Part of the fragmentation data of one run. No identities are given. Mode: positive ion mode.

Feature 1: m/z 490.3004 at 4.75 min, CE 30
59.0603 ... 35
88.1120 ... 100
100.1120 ... 27
181.2178 ... 26
418.4053 ... 28

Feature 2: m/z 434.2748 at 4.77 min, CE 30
61.9023 ... 33
63.0301 ... 38
74.0964 ... 69
88.1121 ... 100
97.0647 ... 39
240.2990 ... 35

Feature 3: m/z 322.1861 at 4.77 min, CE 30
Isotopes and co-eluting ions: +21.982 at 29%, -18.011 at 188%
61.9888 ... 77
103.7562 ... 91
117.8190 ... 83
133.6907 ... 87
159.0372 ... 90
238.5584 ... 100

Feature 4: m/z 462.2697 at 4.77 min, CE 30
88.1120 ... 89
102.1274 ... 32
113.0604 ... 27
123.1170 ... 66
202.1077 ... 100
216.1234 ... 87
304.1307 ... 35

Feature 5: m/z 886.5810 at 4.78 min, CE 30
119.0860 ... 9
144.0699 ... 4
184.0522 ... 4
184.0731 ... 100
185.0769 ... 5
202.1062 ... 3
218.2468 ... 3

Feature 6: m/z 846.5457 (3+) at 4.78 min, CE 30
184.0732 ... 100
202.1072 ... 12
216.1232 ... 18
284.1860 ... 8
312.7159 ... 10
485.2897 ... 6
541.3483 ... 6
824.5227 ... 6
846.5506 ... 43
1121.2145 ... 9

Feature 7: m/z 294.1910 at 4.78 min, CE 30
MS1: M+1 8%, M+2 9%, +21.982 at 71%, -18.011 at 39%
55.8984 ... 100
93.6458 ... 85
115.2240 ... 83
151.8937 ... 90
282.1458 ... 89

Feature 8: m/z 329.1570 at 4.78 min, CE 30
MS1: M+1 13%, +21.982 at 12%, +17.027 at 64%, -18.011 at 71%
137.0561 ... 81
173.1275 ... 77
204.9194 ... 83
329.1570 ... 100

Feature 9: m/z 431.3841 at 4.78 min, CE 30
88.1122 ... 100
135.0543 ... 44
159.0661 ... 59
355.2854 ... 89
359.1324 ... 44
371.7156 ... 41

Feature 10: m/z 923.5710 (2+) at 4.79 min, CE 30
166.1589 ... 15
202.1071 ... 21
216.1228 ... 100
285.1816 ... 17
298.2010 ... 21
391.7433 ... 19
499.3010 ... 17
923.5720 ... 52
1548.9393 ... 16
1549.9445 ... 16

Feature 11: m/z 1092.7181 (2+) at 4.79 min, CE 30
166.1589 ... 21
184.1695 ... 68
202.1071 ... 17
285.1809 ... 17
385.2703 ... 23
901.0895 ... 15
901.5878 ... 16
942.1286 ... 15
942.6239 ... 18
1092.7292 ... 100

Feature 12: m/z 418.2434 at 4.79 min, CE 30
61.0180 ... 64
88.1121 ... 100
98.9510 ... 74
120.0897 ... 67
124.1026 ... 68
365.0603 ... 65

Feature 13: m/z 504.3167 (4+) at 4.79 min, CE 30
202.1077 ... 100
216.1230 ... 64
284.6845 ... 38
285.1840 ... 50
334.7281 ... 90
335.2300 ... 47
451.3011 ... 47
479.8050 ... 45
485.2851 ... 38
699.4016 ... 37

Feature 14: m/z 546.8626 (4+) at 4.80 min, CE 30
156.0098 ... 39
159.0646 ... 49
202.1076 ... 52
284.6845 ... 56
334.7274 ... 100
335.2314 ... 44
412.2740 ... 49
439.6436 ... 38
546.8621 ... 86
585.3715 ... 55

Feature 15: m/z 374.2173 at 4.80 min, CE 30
51.6033 ... 30
80.8276 ... 30
81.6671 ... 30
87.3576 ... 33
88.1122 ... 100
115.0746 ... 32
206.5241 ... 31

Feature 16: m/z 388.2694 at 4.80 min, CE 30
58.5531 ... 17
76.7122 ... 16
88.1119 ... 100
137.9932 ... 15
174.3524 ... 16
215.6324 ... 14
309.2773 ... 17

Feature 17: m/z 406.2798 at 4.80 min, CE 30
57.0487 ... 54
88.1119 ... 100
91.0947 ... 55
123.0801 ... 53
221.0959 ... 50
343.0260 ... 58
390.9439 ... 45

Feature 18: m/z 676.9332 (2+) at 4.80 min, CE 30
166.1591 ... 16
184.0733 ... 19
184.1692 ... 17
202.1077 ... 11
367.2587 ... 14
658.9455 ... 100
659.4468 ... 63
659.9517 ... 11
1151.7312 ... 19
1152.7377 ... 10

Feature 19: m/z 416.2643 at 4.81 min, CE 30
75.0655 ... 32
78.9924 ... 28
83.0926 ... 33
88.1120 ... 100
102.1276 ... 32
119.0851 ... 44
169.0844 ... 27
247.7341 ... 30

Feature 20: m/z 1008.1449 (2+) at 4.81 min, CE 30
166.1588 ... 27
184.1695 ... 56
202.1072 ... 21
216.1231 ... 46
284.1852 ... 13
285.1808 ... 32
298.2010 ... 25
367.2617 ... 13
801.0377 ... 14
1008.1457 ... 100

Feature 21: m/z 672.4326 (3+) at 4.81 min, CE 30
202.1075 ... 31
216.1229 ... 38
285.1819 ... 21
375.7681 ... 19
476.3188 ... 27
533.3347 ... 20
601.0594 ... 22
601.3928 ... 24
672.4330 ... 100
868.5496 ... 19

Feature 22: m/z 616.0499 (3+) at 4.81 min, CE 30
202.1073 ... 41
216.1229 ... 100
284.6828 ... 26
391.7438 ... 40
485.2857 ... 29
533.3340 ... 22
544.6761 ... 36
545.0120 ... 29
616.0499 ... 68
699.4056 ... 28

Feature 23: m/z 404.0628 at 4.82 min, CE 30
59.0602 ... 68
88.1120 ... 100
99.0441 ... 61
196.2103 ... 38
197.0780 ... 42

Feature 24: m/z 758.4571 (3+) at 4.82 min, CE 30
184.0733 ... 100
202.1082 ... 29
216.1231 ... 91
285.1813 ... 22
426.2706 ... 14
617.4802 ... 16
687.0810 ... 18
687.4175 ... 18
687.7558 ... 15
758.4493 ... 68

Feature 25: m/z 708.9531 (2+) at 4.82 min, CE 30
166.1589 ... 11
202.1070 ... 40
284.1854 ... 11
325.7222 ... 10
467.3156 ... 10
567.3658 ... 16
567.8690 ... 12
667.9130 ... 52
668.4161 ... 36
708.9532 ... 100

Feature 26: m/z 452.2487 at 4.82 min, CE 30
59.0604 ... 41
88.1118 ... 38
120.0575 ... 75
123.1165 ... 100
202.1065 ... 78
239.1490 ... 34

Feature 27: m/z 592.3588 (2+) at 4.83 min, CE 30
123.1166 ... 37
166.1593 ... 34
216.1226 ... 64
367.2578 ... 16
439.3775 ... 22
467.3127 ... 28
485.2881 ... 18
574.3721 ... 100
574.8732 ... 57
982.5779 ... 49

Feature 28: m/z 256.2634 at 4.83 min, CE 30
53.7837 ... 13
69.6661 ... 13
103.5623 ... 14
132.8120 ... 13
146.9012 ... 14
147.5516 ... 14
151.8166 ... 15
161.7637 ... 12
183.5235 ... 15
256.2631 ... 100

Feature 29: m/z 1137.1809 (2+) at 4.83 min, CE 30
166.1586 ... 30
202.1074 ... 27
216.1229 ... 100
285.1814 ... 30
298.2019 ... 38
499.3005 ... 17
581.3807 ... 13
1030.6307 ... 22
1137.1875 ... 53
1977.1591 ... 16

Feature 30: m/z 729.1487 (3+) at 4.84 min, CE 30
184.0730 ... 100
184.1684 ... 31
202.1073 ... 16
375.7684 ... 23
476.3170 ... 30
485.2861 ... 13
629.0881 ... 13
695.7947 ... 12
729.1473 ... 93
868.5496 ... 17

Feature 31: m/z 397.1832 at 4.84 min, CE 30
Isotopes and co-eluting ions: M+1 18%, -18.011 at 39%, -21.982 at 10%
59.0603 ... 46
71.0550 ... 49
184.0730 ... 100
207.0985 ... 64
209.0807 ... 69
358.9618 ... 48
378.8018 ... 58
397.1809 ... 79

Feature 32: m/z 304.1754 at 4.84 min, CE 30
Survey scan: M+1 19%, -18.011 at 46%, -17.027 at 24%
51.6990 ... 100
62.0809 ... 83
98.7928 ... 89
101.0599 ... 85
121.7660 ... 82
225.8616 ... 76

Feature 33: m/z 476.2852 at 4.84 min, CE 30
59.0604 ... 70
68.0454 ... 33
88.1118 ... 100
97.0645 ... 52
192.1286 ... 45
313.8471 ... 41
324.1932 ... 35
410.9137 ... 38

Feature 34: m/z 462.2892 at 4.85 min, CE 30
59.0604 ... 85
88.1120 ... 99
97.0641 ... 55
99.0442 ... 46
102.1276 ... 69
123.1171 ... 100
143.0938 ... 55
202.1071 ... 79
216.1228 ... 47
285.1863 ... 55

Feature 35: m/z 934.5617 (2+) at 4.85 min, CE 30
166.1587 ... 76
184.0739 ... 37
216.1232 ... 35
298.2010 ... 100
299.2036 ... 22
581.3794 ... 51
582.3878 ... 19
868.5372 ... 23
934.5627 ... 61
1869.2976 ... 18

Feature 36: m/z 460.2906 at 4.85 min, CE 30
52.8974 ... 36
59.0603 ... 71
88.1119 ... 100
102.1275 ... 37
119.0858 ... 93
168.2061 ... 30
192.8931 ... 31
460.2844 ... 34

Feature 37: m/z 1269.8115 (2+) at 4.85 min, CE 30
202.1092 ... 11
293.1762 ... 8
298.2038 ... 16
561.1491 ... 8
581.3796 ... 12
1269.8083 ... 100

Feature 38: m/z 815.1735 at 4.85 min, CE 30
86.0965 ... 4
123.1166 ... 6
184.0732 ... 100
184.1696 ... 3
185.0769 ... 6
202.1071 ... 4
216.1241 ... 3
285.1819 ... 3
485.2878 ... 2
815.1799 ... 2

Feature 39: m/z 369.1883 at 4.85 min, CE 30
56.0957 ... 20
56.6784 ... 25
80.8362 ... 22
85.1869 ... 26
209.0794 ... 100

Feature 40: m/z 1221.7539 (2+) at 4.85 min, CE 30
184.1700 ... 47
202.1084 ... 17
216.1230 ... 45
285.1824 ... 46
360.1671 ... 19
429.2187 ... 22
1014.6546 ... 16
1221.7655 ... 100
1831.4156 ... 19
1839.5847 ... 17

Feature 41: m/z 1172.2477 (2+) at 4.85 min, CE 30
166.1595 ... 12
184.1696 ... 21
202.1074 ... 7
216.1226 ... 22
285.1817 ... 15
298.2023 ... 10
385.2685 ... 7
680.9486 ... 6
1172.2444 ... 100
2160.3875 ... 6

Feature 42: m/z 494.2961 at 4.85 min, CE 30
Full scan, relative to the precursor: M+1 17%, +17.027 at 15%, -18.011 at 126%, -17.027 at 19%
55.4910 ... 68
59.0605 ... 100
79.5422 ... 69
91.4718 ... 63
164.2343 ... 66
316.9143 ... 69

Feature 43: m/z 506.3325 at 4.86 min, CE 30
88.1120 ... 100
97.0646 ... 36
114.9902 ... 32
271.0054 ... 25
467.1919 ... 30
492.4005 ... 34

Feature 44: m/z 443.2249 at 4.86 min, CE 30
59.0604 ... 100
123.0414 ... 50
181.0844 ... 52
203.1566 ... 36
406.6751 ... 31

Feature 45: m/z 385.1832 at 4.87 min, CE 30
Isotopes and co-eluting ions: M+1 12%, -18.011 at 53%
59.0603 ... 54
88.1119 ... 38
97.0644 ... 64
101.1128 ... 29
109.0647 ... 42
123.0413 ... 100
181.0838 ... 28
184.0739 ... 31
232.2831 ... 30
239.1974 ... 28

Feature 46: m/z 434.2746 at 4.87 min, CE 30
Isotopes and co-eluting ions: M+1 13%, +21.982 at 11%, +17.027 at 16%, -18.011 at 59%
59.0605 ... 98
74.0966 ... 49
88.1120 ... 100
123.0804 ... 71
146.9237 ... 47
149.0236 ... 55
223.1514 ... 42

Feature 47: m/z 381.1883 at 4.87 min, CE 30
59.0602 ... 100
111.1166 ... 93
117.0263 ... 57
123.0417 ... 73
123.1168 ... 69

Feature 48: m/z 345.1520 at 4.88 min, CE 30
59.0603 ... 100
90.9687 ... 32
93.8695 ... 34
123.0416 ... 85
141.9907 ... 34
197.0798 ... 36
269.8086 ... 37
271.1162 ... 41
333.8642 ... 34
345.1490 ... 34

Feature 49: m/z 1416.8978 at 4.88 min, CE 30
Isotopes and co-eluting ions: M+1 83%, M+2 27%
166.1589 ... 11
202.1078 ... 10
284.1860 ... 8
285.1816 ... 10
367.2596 ... 6
485.2856 ... 8
535.7922 ... 5
1334.8201 ... 36
1335.8345 ... 7
1416.8983 ... 100

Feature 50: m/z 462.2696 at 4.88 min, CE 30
59.0605 ... 78
88.1120 ... 100
99.0443 ... 48
102.1278 ... 53
113.0600 ... 35
123.1163 ... 37
137.0957 ... 37
202.1098 ... 31

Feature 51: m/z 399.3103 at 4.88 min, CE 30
59.0602 ... 68
63.0277 ... 36
88.1115 ... 44
157.0499 ... 100
162.9018 ... 36
312.2130 ... 40
399.3147 ... 85

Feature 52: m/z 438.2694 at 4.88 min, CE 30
63.9513 ... 66
133.0858 ... 100
149.0233 ... 93
239.1506 ... 87
278.1999 ... 77
281.2879 ... 64

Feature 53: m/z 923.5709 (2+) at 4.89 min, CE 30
166.1587 ... 41
202.1077 ... 46
216.1228 ... 100
285.1816 ... 48
298.2012 ... 65
499.3008 ... 27
816.5058 ... 24
817.0152 ... 34
923.5720 ... 100
1549.9489 ... 26

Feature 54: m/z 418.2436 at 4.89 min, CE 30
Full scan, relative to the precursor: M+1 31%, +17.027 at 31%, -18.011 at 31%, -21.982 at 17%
59.0603 ... 100
88.1119 ... 93
113.0596 ... 46
133.0762 ... 85
222.8601 ... 41

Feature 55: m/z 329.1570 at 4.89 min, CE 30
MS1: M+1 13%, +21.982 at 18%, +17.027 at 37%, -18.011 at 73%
59.0608 ... 48
65.0436 ... 47
123.0407 ... 51
146.9251 ... 49
183.0636 ... 74
197.0777 ... 73
255.1204 ... 77
329.1575 ... 100

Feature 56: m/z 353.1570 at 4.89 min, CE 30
90.0201 ... 24
104.0125 ... 25
123.0798 ... 38
209.0785 ... 30
265.1392 ... 53
353.1564 ... 100

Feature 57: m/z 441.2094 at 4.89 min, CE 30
53.7658 ... 60
59.0602 ... 70
60.4403 ... 51
60.9527 ... 48
93.2414 ... 51
93.3355 ... 48
123.0417 ... 100
164.6371 ... 49
184.4080 ... 46
234.6101 ... 55

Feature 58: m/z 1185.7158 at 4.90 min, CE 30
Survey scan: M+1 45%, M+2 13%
166.1591 ... 57
167.1630 ... 14
202.1082 ... 13
216.1229 ... 24
298.2013 ... 13
367.2599 ... 22
368.2625 ... 10
1148.7410 ... 100
1149.7446 ... 15
1150.7485 ... 32

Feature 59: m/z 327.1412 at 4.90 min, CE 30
124.9949 ... 100
203.1463 ... 98
287.2133 ... 93

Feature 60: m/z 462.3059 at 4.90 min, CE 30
59.0603 ... 79
88.1121 ... 100
99.0439 ... 55
123.0813 ... 42
162.1058 ... 40
207.8345 ... 43

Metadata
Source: Caenorhabditis elegans
Mass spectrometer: Thermo Orbitrap ID-X Tribrid
Time: day 1 adult
Material: whole worms (day 1 adults)
Genotype: osm-8(dr170) mutant
Method: positive mode lipidomics, C18
Medium: NGM plates with OP50, 51 mM NaCl
Run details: sample source: C.Elegans tissue
Data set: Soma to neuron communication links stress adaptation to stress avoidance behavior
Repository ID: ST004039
